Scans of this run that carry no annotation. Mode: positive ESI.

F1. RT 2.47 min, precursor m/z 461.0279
(86.0497,2), (101.0174,3), (103.9980,2), (110.0139,6), (157.0201,11), (205.0019,14), (223.0476,3), (229.0461,100), (230.0494,10), (232.9852,5), (251.0303,5)

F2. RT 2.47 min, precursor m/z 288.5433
(83.0138,3), (86.0490,24), (95.0100,3), (110.0139,100), (111.0166,6), (116.0107,73), (117.0140,4), (137.9977,4), (161.0308,4), (178.0478,28), (223.0498,37), (224.0507,5), (251.0319,42), (252.0337,8)

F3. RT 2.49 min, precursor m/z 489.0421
(86.0490,19), (116.0107,25), (136.0070,67), (183.0603,28), (211.0429,63), (233.0173,33), (260.9999,29), (263.0148,15), (279.0027,40), (374.0326,51), (375.0353,9), (376.0104,37), (377.0125,7), (489.0420,100)

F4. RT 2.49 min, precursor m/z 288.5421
(86.0482,30), (110.0134,100), (111.0152,5), (116.0102,85), (117.0129,6), (137.9953,4), (161.0301,5), (178.0467,21), (183.0602,3), (206.0296,3), (223.0487,42), (224.0510,6), (251.0304,56), (252.0334,9)

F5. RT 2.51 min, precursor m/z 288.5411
(83.0133,3), (86.0481,29), (92.9935,3), (110.0129,100), (111.0159,6), (116.0097,82), (117.0121,6), (137.9968,4), (178.0458,23), (206.0273,4), (223.0472,40), (224.0514,6), (251.0294,48), (252.0322,7)

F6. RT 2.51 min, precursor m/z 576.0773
(110.0127,44), (116.0094,14), (178.0468,33), (183.0591,27), (211.0419,32), (223.0480,43), (229.0438,23), (244.9951,8), (251.0293,64), (252.0330,7), (326.0523,64), (327.0554,11), (461.0687,25), (576.0771,100)

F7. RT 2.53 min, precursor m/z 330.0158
(83.9960,16), (86.0466,13), (116.0093,11), (120.0173,25), (143.0453,31), (147.9850,29), (169.0139,14), (171.0283,22), (194.0275,14), (217.0281,68), (226.9914,16), (244.9966,100), (246.0005,13), (268.0370,50)

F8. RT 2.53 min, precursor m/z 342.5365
(86.0479,100), (116.0102,18), (132.9922,21), (169.0266,12), (185.0748,16), (186.0437,12), (197.0322,15), (212.9840,60), (214.0462,18), (215.0340,41), (229.0436,43), (230.0019,42), (243.0166,100), (244.0184,12)

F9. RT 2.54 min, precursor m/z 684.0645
(86.0475,18), (169.0236,10), (215.0338,27), (229.0432,11), (230.0017,100), (231.0031,12), (243.0153,38), (329.0233,8), (356.0470,33), (413.0319,6), (427.0870,8), (455.0683,38), (456.0713,9), (684.0646,20)

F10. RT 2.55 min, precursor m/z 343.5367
(112.0268,31), (120.0169,17), (127.0202,24), (142.0242,32), (155.0027,13), (156.0152,19), (169.0231,37), (186.0424,32), (197.0061,19), (214.0243,66), (217.0272,12), (229.0424,100), (230.0450,16), (311.0326,11)

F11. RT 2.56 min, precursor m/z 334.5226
(86.0476,47), (125.0053,11), (141.0302,9), (156.0227,15), (166.9969,16), (184.0155,18), (201.0235,100), (202.0266,11), (211.9986,54), (229.0057,11), (229.0420,48), (230.0437,7), (308.9966,8), (326.0118,8)

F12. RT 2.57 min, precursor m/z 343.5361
(86.0467,27), (112.0272,24), (120.0176,18), (127.0199,17), (132.0338,12), (142.0257,21), (155.0024,21), (156.0150,22), (169.0221,33), (186.0415,23), (197.0045,16), (214.0245,53), (229.0418,100), (311.0314,12)

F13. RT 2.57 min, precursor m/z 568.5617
(84.0315,5), (86.0474,14), (115.0251,6), (129.0332,7), (132.9913,6), (183.0575,5), (197.0307,6), (198.0232,7), (212.9817,9), (226.0063,21), (229.0406,6), (230.0001,100), (231.0003,13), (339.0379,13)

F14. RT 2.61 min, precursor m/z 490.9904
(103.9953,38), (116.0077,27), (120.0163,62), (181.0054,9), (201.0042,24), (217.0243,25), (228.9858,34), (229.0397,12), (245.0060,24), (263.0081,49), (360.0140,29), (375.9839,79), (376.9863,13), (490.9907,100)

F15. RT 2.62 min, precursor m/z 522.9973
(86.0470,6), (116.0083,24), (120.0163,54), (136.0038,53), (217.0247,23), (233.0120,32), (245.0068,25), (260.9934,61), (261.9964,8), (263.0082,40), (360.0141,31), (407.9906,46), (408.9916,12), (522.9974,100)

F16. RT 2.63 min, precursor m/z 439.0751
(86.0465,44), (98.0047,7), (116.0075,26), (183.0557,52), (185.0710,7), (211.0374,100), (212.0390,10), (213.0528,20), (229.0397,41), (324.0684,51), (325.0719,7), (326.0460,41), (342.0705,6), (439.0750,82)

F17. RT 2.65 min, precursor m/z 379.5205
(83.9953,32), (101.9982,52), (118.0224,100), (120.0155,55), (143.0428,68), (171.0250,48), (183.0198,23), (199.0067,32), (217.0242,97), (226.9882,55), (229.0037,34), (245.0061,87), (268.0322,60), (344.0120,78)

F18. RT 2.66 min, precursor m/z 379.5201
(83.9953,32), (101.9981,55), (118.0225,98), (120.0159,50), (143.0427,75), (171.0248,49), (199.0068,31), (217.0243,100), (226.9886,62), (229.0027,37), (245.0056,65), (268.0320,59), (326.0103,21), (344.0112,76)

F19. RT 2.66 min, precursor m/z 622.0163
(116.0074,13), (120.0159,15), (136.0038,34), (217.0242,44), (218.0272,6), (235.0265,14), (245.0058,55), (246.0086,7), (263.0079,21), (360.0138,100), (361.0161,21), (507.0103,9), (522.9966,6), (622.0167,7)

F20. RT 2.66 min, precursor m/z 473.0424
(86.0457,4), (120.0157,7), (183.0560,3), (217.0241,14), (229.0394,100), (230.0421,11), (245.0064,13), (342.0141,3), (342.0700,3), (376.0377,7), (473.0438,15)

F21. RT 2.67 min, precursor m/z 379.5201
(83.9955,26), (101.9981,41), (118.0225,100), (120.0158,43), (143.0424,58), (171.0248,36), (199.0056,30), (217.0246,93), (226.9875,59), (229.0034,29), (245.0056,84), (268.0308,46), (326.0085,23), (344.0107,78)

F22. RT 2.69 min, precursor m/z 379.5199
(101.9984,44), (118.0214,100), (120.0149,51), (143.0422,61), (169.0106,18), (171.0243,48), (199.0068,31), (217.0244,84), (226.9880,52), (229.0049,22), (245.0049,65), (268.0294,44), (342.0099,19), (344.0092,74)

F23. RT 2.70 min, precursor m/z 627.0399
(86.0465,7), (120.0158,6), (127.0192,12), (155.0007,32), (183.0564,10), (217.0236,17), (229.0396,60), (244.9973,10), (286.0345,17), (342.0693,7), (360.0115,6), (383.0398,61), (384.0408,11), (627.0397,100)

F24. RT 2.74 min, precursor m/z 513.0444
(83.9972,7), (86.0490,10), (101.0170,7), (120.0187,23), (125.9906,6), (171.0646,26), (199.0475,20), (217.0291,15), (226.9954,8), (229.0445,10), (244.9956,100), (245.9979,9), (342.0186,12), (455.0477,11)

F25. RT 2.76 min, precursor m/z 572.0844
(116.0121,6), (120.0205,15), (169.0529,30), (197.0368,61), (198.0389,7), (217.0329,20), (245.0148,12), (279.0429,11), (376.0520,27), (377.0559,7), (441.0491,8), (473.0609,100), (474.0643,24), (572.0847,87)

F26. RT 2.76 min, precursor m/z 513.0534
(86.0496,52), (116.0111,18), (120.0206,38), (171.0670,27), (195.0199,14), (199.0177,14), (217.0315,14), (226.9953,12), (229.0488,56), (245.0008,100), (246.0034,14), (286.0488,12), (342.0267,18), (455.0627,15)

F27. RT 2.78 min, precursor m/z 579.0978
(86.0519,17), (113.0144,2), (120.0228,3), (152.0014,2), (195.0257,2), (215.0427,2), (226.0555,8), (229.0525,27), (230.0538,2), (254.0381,9), (326.0649,100), (327.0683,18), (351.0492,4), (576.0888,2)

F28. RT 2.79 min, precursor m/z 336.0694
(86.0531,49), (98.0130,10), (120.0251,100), (121.0279,8), (125.9972,10), (132.0419,33), (167.0454,6), (171.0743,30), (183.0520,22), (195.0298,11), (199.0587,16), (217.0398,8), (296.0717,13), (314.0550,9)

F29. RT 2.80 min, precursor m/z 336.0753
(86.0544,51), (98.0143,10), (120.0273,100), (121.0303,8), (125.9991,11), (132.0440,33), (167.0475,7), (171.0772,32), (183.0551,23), (195.0319,13), (199.0622,18), (217.0450,8), (296.0780,13), (314.0605,8)

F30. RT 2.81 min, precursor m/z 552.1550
(86.0544,20), (180.0261,5), (183.0728,23), (211.0575,33), (212.0617,4), (215.0512,7), (229.0612,100), (230.0644,9), (324.0980,28), (325.1000,4), (326.0761,13), (342.1016,10), (439.1162,10), (552.1557,96)

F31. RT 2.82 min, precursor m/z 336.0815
(86.0563,53), (98.0151,8), (120.0293,100), (126.0016,10), (132.0463,35), (167.0499,7), (171.0813,28), (183.0582,29), (195.0350,12), (199.0652,16), (217.0497,10), (245.0335,9), (296.0832,15), (314.0651,9)

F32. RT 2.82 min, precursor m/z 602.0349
(116.0208,44), (120.0291,77), (167.0143,34), (217.0489,100), (218.0528,12), (245.0332,49), (265.0535,13), (340.0034,73), (360.0549,87), (361.0570,18), (459.0332,53), (460.0356,15), (487.0172,33), (602.0335,12)

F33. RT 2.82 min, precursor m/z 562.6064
(86.0541,4), (120.0294,12), (136.0195,13), (171.0813,15), (199.0661,10), (208.0149,7), (217.0492,10), (227.0141,8), (229.0652,100), (230.0687,10), (236.0014,5), (245.0314,7), (344.0513,20), (345.0489,4)

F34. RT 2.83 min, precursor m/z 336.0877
(86.0579,62), (120.0318,100), (121.0352,10), (126.0022,11), (132.0484,38), (167.0531,12), (171.0843,36), (183.0617,26), (195.0414,15), (199.0683,21), (217.0522,13), (245.0389,12), (296.0871,21), (314.0696,9)

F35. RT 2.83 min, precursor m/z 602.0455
(86.0571,17), (116.0225,54), (120.0314,41), (167.0169,29), (217.0521,100), (229.0693,17), (245.0383,65), (340.0091,84), (341.0110,16), (360.0601,97), (361.0627,25), (459.0397,49), (487.0243,38), (602.0460,17)

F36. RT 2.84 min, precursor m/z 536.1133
(86.0575,5), (98.0180,3), (183.0461,3), (195.0393,3), (215.0590,4), (229.0698,34), (230.0722,6), (308.0497,5), (326.0891,100), (327.0915,18), (328.0932,2)

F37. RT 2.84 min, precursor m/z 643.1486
(86.0574,23), (120.0318,18), (127.0347,33), (155.0213,42), (183.0800,60), (211.0648,22), (229.0687,57), (284.0335,12), (302.0393,11), (326.0905,18), (342.1141,100), (343.1197,18), (512.0997,19), (643.1459,88)

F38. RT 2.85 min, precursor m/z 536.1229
(86.0592,7), (98.0221,3), (126.0100,2), (183.0473,4), (183.0831,2), (195.0431,4), (200.0645,2), (215.0628,4), (229.0741,34), (230.0755,5), (308.0547,3), (326.0945,100), (327.0979,16), (328.1013,3)

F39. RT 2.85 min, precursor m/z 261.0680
(86.0597,28), (91.0159,5), (103.0111,4), (112.9899,4), (114.0446,7), (120.0338,100), (121.0357,18), (132.0296,9), (136.0231,4), (188.0771,19), (216.0611,15), (233.0797,20), (234.0866,4), (261.0696,91)

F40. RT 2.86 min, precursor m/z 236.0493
(103.0163,3), (120.0362,99), (121.0384,11), (149.0074,2), (166.0284,100), (167.0306,11), (190.0592,11), (236.0508,3)

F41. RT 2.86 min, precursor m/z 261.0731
(86.0591,30), (87.0691,8), (112.9909,19), (113.9981,9), (120.0365,100), (121.0383,19), (128.0236,8), (140.0293,12), (188.0826,24), (189.0804,10), (233.0836,49), (233.1238,9), (253.0183,8), (261.0730,95)

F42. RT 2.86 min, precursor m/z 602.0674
(86.0614,21), (116.0268,66), (167.0243,18), (217.0602,66), (229.0788,33), (245.0472,37), (246.0504,15), (326.1031,19), (340.0201,46), (344.0665,22), (360.0747,100), (361.0766,17), (459.0543,36), (487.0412,22)

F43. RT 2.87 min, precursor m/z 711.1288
(86.0615,38), (155.0258,23), (181.0361,37), (226.0445,30), (229.0785,39), (230.0348,34), (278.0600,50), (323.0632,33), (326.1011,33), (331.0542,44), (428.0720,100), (429.0745,43), (526.1046,23), (698.1621,27)

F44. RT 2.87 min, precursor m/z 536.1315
(86.0594,32), (116.0275,9), (120.0346,13), (183.0847,9), (195.0476,7), (200.0671,10), (212.0319,8), (215.0658,19), (229.0774,36), (245.0352,7), (326.0995,100), (327.1009,14), (490.1168,7), (533.0869,10)

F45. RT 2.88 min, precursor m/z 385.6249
(86.0622,53), (120.0390,100), (121.0422,12), (132.0556,38), (167.0624,12), (169.0744,13), (171.0921,46), (184.0779,36), (197.0674,25), (198.0703,17), (199.0800,70), (279.0850,16), (298.1212,16), (342.0771,33)

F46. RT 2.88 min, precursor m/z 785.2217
(86.0625,45), (120.0388,18), (129.0580,32), (185.1053,32), (204.0294,29), (213.0906,19), (216.0668,18), (226.0098,17), (226.0439,17), (229.0813,31), (245.0440,16), (344.0735,30), (473.1307,29), (785.2215,100)

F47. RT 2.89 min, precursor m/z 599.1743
(86.0642,9), (119.0417,12), (120.0397,20), (169.0811,24), (197.0684,30), (217.0667,11), (229.0856,14), (230.0437,24), (245.0542,11), (296.1075,11), (331.0658,14), (360.0880,18), (473.1397,100), (474.1432,30)

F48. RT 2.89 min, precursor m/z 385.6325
(86.0631,80), (120.0404,100), (126.0503,23), (132.0580,58), (154.0371,34), (171.0962,70), (184.0186,16), (184.0845,39), (197.0684,18), (199.0829,36), (217.0670,16), (279.0896,18), (298.1248,18), (342.0814,42)

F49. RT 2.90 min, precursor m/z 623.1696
(212.0430,21), (229.0905,100), (230.0927,14), (245.0580,5), (281.0730,21), (309.0599,6), (326.1168,6), (360.0943,7), (395.0843,19), (396.0892,5), (440.1310,13), (606.1476,25), (607.1483,9), (623.1673,5)

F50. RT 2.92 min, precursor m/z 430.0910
(86.0668,5), (132.0615,7), (169.0862,11), (174.0115,32), (197.0764,21), (202.0001,10), (229.0935,100), (230.0966,9), (296.1195,9), (299.0296,22), (299.1017,3), (342.0913,3), (382.0961,4), (395.1634,13)

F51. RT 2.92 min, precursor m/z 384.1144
(85.0353,9), (86.0676,20), (116.0352,10), (126.0555,14), (127.0507,6), (154.0394,16), (169.0890,8), (207.0595,10), (215.0823,71), (216.0824,9), (239.0764,31), (267.0629,100), (268.0667,15), (338.1209,12)

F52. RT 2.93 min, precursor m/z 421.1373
(86.0685,2), (137.0293,2), (151.0807,55), (152.0814,2), (179.0703,17), (207.0574,100), (208.0616,10), (215.0817,64), (216.0830,5), (217.0800,2), (230.0542,2)

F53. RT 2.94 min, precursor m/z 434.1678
(86.0679,52), (120.0478,20), (132.0663,41), (169.0898,78), (197.0777,100), (198.0805,13), (247.1075,21), (295.1130,16), (296.1260,51), (297.1260,12), (367.1831,11), (395.1687,97), (396.1746,18), (432.1098,22)

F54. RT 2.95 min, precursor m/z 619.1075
(116.0398,30), (117.0395,7), (120.0466,7), (217.0865,11), (229.1007,8), (232.0115,22), (245.0741,10), (329.0461,6), (357.0333,100), (358.0374,26), (360.1126,14), (476.0825,7), (504.0731,13), (505.0704,6)

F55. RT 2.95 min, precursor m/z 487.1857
(86.0704,17), (105.0403,14), (116.0401,20), (130.0379,14), (132.0464,78), (188.1003,56), (215.0896,100), (229.1007,27), (245.1071,20), (273.0994,50), (370.1256,11), (374.1255,52), (375.1277,17), (487.1848,73)

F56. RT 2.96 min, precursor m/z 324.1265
(97.0434,2), (121.0455,3), (123.0639,7), (137.0390,19), (138.0438,3), (150.0453,16), (151.0519,5), (151.0878,11), (164.0597,3), (178.0311,4), (179.0795,48), (207.0694,21), (278.1323,3), (324.1267,100)

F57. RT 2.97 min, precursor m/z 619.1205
(116.0419,51), (120.0498,15), (217.0856,26), (230.0650,15), (232.0138,26), (245.0759,16), (329.0509,20), (356.0917,18), (357.0376,100), (358.0482,17), (360.1193,28), (475.1363,15), (476.0868,20), (504.0785,26)

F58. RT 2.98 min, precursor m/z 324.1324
(83.0371,5), (120.0535,6), (121.0497,6), (123.0624,5), (137.0417,18), (150.0472,14), (151.0560,9), (151.0918,12), (167.0824,5), (178.0399,8), (179.0798,26), (180.0806,4), (207.0728,14), (324.1317,100)

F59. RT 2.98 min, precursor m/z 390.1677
(86.0750,26), (115.0277,9), (117.0317,10), (120.0525,44), (121.0658,8), (128.0457,7), (130.0343,12), (132.0522,41), (188.1066,100), (189.1086,16), (208.0659,9), (273.1105,52), (277.1035,78), (390.1686,78)

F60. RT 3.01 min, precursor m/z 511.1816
(130.0410,48), (131.0433,4), (158.0316,3), (209.0746,4), (227.0831,71), (228.0862,13), (229.1196,15), (245.0772,3), (255.0734,100), (256.0804,14), (283.0650,45), (284.0699,11), (380.1062,6), (381.1078,3)

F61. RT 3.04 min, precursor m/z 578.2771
(84.0278,18), (86.0805,36), (120.0633,22), (132.0832,25), (155.0931,32), (169.1092,34), (183.1242,20), (200.1154,100), (217.1118,21), (228.1102,31), (296.1589,19), (342.1440,17), (473.2269,75), (576.2779,18)

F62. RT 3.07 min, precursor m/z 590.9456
(86.0790,43), (98.0439,25), (141.0868,25), (166.0685,32), (200.1203,69), (201.1054,39), (211.1078,24), (229.1336,56), (230.0964,43), (264.1159,33), (326.1858,37), (477.2039,34), (514.9008,100), (515.2426,56)

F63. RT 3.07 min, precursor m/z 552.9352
(86.0831,73), (120.0668,19), (132.0900,24), (197.1118,35), (211.1245,48), (215.1217,20), (317.1466,18), (326.1845,39), (514.9099,100), (515.2412,48), (515.5809,39), (515.9089,24), (516.2391,19), (551.1848,17)

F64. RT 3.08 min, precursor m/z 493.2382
(86.0831,12), (124.0632,12), (194.1031,62), (195.1071,17), (215.1219,24), (223.1315,55), (229.1367,15), (251.1271,11), (269.1308,24), (279.1187,100), (348.1758,29), (376.1726,18), (491.2209,8), (493.2365,13)

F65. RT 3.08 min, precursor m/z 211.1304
(86.0838,21), (98.0461,7), (138.1122,4), (148.9736,3), (154.0476,4), (161.9978,3), (169.0852,4), (177.0916,5), (183.1366,27), (184.1436,7), (185.0839,4), (190.9455,4), (193.1256,4), (211.1295,100)

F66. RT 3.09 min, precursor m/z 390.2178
(86.0820,11), (117.0429,11), (119.0584,13), (120.0661,19), (132.0679,36), (178.0734,11), (188.1297,98), (189.1323,11), (231.1381,12), (245.1481,25), (273.1431,21), (277.1386,100), (278.1424,16), (390.2187,44)

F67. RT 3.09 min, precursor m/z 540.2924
(86.0862,43), (132.0921,61), (169.1236,43), (197.1165,45), (223.1337,36), (279.1229,31), (295.1765,51), (296.1876,25), (342.1678,28), (395.2485,30), (409.1979,26), (473.2571,100), (474.2618,31), (508.2591,26)

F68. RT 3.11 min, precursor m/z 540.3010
(86.0855,66), (120.0717,48), (169.1274,76), (180.0937,55), (195.1424,42), (251.1341,47), (295.1841,40), (296.1900,64), (310.1407,52), (342.1666,40), (352.6925,46), (409.1999,48), (473.2704,100), (474.2668,59)

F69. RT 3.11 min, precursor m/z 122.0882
(85.0179,7), (97.0210,10), (103.0431,7), (105.0614,100), (122.0876,22)

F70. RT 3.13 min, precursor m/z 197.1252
(98.0540,7), (118.9083,7), (124.1044,10), (126.0726,13), (135.9295,5), (138.0633,5), (140.0718,9), (141.1329,18), (143.1088,8), (144.0924,8), (154.0665,12), (155.0761,8), (169.1359,15), (197.1265,100)

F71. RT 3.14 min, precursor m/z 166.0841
(84.9533,3), (94.0227,4), (102.9627,5), (103.0463,14), (104.0530,3), (111.0778,3), (118.0862,2), (119.9650,3), (120.0752,100), (121.0799,13), (137.0198,2), (139.1237,3), (143.9925,4), (166.0879,11)

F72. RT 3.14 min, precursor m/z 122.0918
(79.0494,8), (103.0513,8), (105.0640,100), (106.0692,12), (122.0932,11)

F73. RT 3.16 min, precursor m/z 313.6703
(97.0594,12), (116.0653,74), (117.0646,12), (136.0780,14), (161.0462,13), (178.0587,100), (205.0674,13), (206.0539,53), (231.1046,15), (273.1371,73), (274.1357,31), (292.0959,15), (301.1293,64), (302.1251,18)

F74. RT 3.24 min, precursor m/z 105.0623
(77.0313,12), (79.0457,17), (105.0623,100)

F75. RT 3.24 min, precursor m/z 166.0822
(84.9527,17), (104.0129,11), (120.0745,100), (120.9715,7), (132.0485,7), (143.9937,5), (149.0651,9), (156.9558,7), (166.0813,19)

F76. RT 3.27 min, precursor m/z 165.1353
(82.0579,43), (84.9535,16), (96.0734,50), (102.9657,20), (103.0453,13), (111.1110,100), (119.9644,12), (120.0747,31), (138.0609,12), (138.1217,98), (141.0712,22), (143.9925,24), (149.0066,12), (165.1376,16)

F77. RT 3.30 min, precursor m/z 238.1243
(142.0602,9), (148.0279,10), (149.0249,7), (151.0540,7), (153.0620,12), (162.1242,7), (172.0801,7), (182.0378,7), (194.0703,7), (204.0848,10), (206.0967,12), (223.0910,7), (229.0835,8), (238.1251,100)

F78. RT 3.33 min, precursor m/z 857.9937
(181.0957,8), (197.1216,10), (217.1292,9), (230.1099,7), (245.1295,6), (279.1605,6), (294.1789,6), (473.2758,100), (474.2834,38), (475.2761,10), (572.3376,9), (638.3449,12), (687.3938,6), (848.4598,11)

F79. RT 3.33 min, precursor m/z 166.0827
(84.9519,11), (103.0429,10), (107.0386,10), (109.0622,6), (113.9565,4), (120.0749,100), (121.0702,10), (125.9802,5), (138.1231,5), (138.9893,8), (139.1107,7), (143.9894,13), (149.0112,5), (149.0591,6)

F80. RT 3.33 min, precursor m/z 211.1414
(84.9511,3), (86.0902,3), (98.0523,3), (114.0839,7), (131.0014,3), (137.0607,3), (152.1477,3), (154.0660,4), (154.9792,5), (158.0001,4), (183.1454,5), (192.0715,3), (195.9739,3), (211.1429,100)

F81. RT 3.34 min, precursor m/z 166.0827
(84.9544,3), (102.9629,3), (103.0497,12), (107.0395,3), (120.0750,100), (121.0782,11), (124.0845,4), (138.9887,2), (139.1181,6), (144.0006,3), (149.0563,8), (154.0110,6), (166.0809,18)

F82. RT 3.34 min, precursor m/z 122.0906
(103.0459,8), (104.8963,10), (105.0640,100), (122.0901,27)

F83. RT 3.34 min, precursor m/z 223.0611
(167.1179,14), (169.0338,20), (179.1479,19), (191.0712,21), (192.0000,11), (196.9680,15), (197.1476,17), (198.9407,22), (201.9854,26), (207.0210,19), (209.0066,31), (210.0078,20), (211.0063,15), (223.0628,100)

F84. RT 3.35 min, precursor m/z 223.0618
(110.0667,11), (112.1119,16), (159.9671,12), (171.0296,13), (178.0726,17), (180.9650,14), (180.9774,18), (189.0224,11), (198.9489,10), (209.0131,33), (210.0161,24), (214.9765,12), (216.9682,11), (223.0632,100)

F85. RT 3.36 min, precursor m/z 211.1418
(84.9507,4), (86.0908,17), (100.0754,5), (122.0900,4), (123.0398,4), (123.0845,4), (139.1365,4), (153.0616,5), (165.9931,3), (166.0467,3), (166.1227,4), (168.1380,3), (183.1594,4), (211.1421,100)

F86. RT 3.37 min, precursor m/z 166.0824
(84.9527,43), (91.0489,6), (98.9687,9), (107.0413,5), (120.0750,100), (120.9754,11), (131.0424,9), (139.1234,20), (143.9952,6), (149.0555,5), (150.9579,4)

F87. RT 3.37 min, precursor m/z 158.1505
(102.0156,10), (111.0713,6), (115.9327,9), (129.0959,8), (156.0308,11), (158.1499,100)

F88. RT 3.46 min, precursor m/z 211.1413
(84.0754,3), (86.0900,20), (125.0632,2), (127.0843,2), (138.1219,9), (143.9911,2), (150.9623,3), (154.0666,7), (174.0000,3), (183.1507,6), (191.0163,5), (194.1120,4), (199.0325,3), (211.1415,100)

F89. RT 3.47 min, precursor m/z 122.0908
(79.0460,2), (80.9397,5), (103.0485,2), (105.0635,100), (106.0657,5), (108.9104,3), (113.9582,3), (122.0898,29)

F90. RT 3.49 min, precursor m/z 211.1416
(77.0310,3), (86.0902,14), (100.0677,4), (125.0668,3), (152.9020,3), (153.0617,3), (156.0839,3), (164.1118,4), (165.0664,3), (167.1519,3), (183.1476,12), (184.1485,4), (202.9459,4), (211.1412,100)

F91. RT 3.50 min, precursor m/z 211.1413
(86.0908,28), (93.0150,5), (98.0532,4), (134.0226,4), (137.0983,4), (138.1248,5), (154.0657,5), (161.9915,5), (167.1524,6), (183.1444,9), (185.1433,4), (191.0415,6), (193.0620,6), (211.1405,100)

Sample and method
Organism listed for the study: Homo sapiens
Instrument: maXis
Method: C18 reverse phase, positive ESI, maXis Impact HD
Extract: SPE, 100% methanol elution
Strain: Staphylococcus epidermidis BCM0060
Setting: aerobic
Material: culture supernatant
Medium: tryptic soy broth
Study: HMP cultures full set
Repository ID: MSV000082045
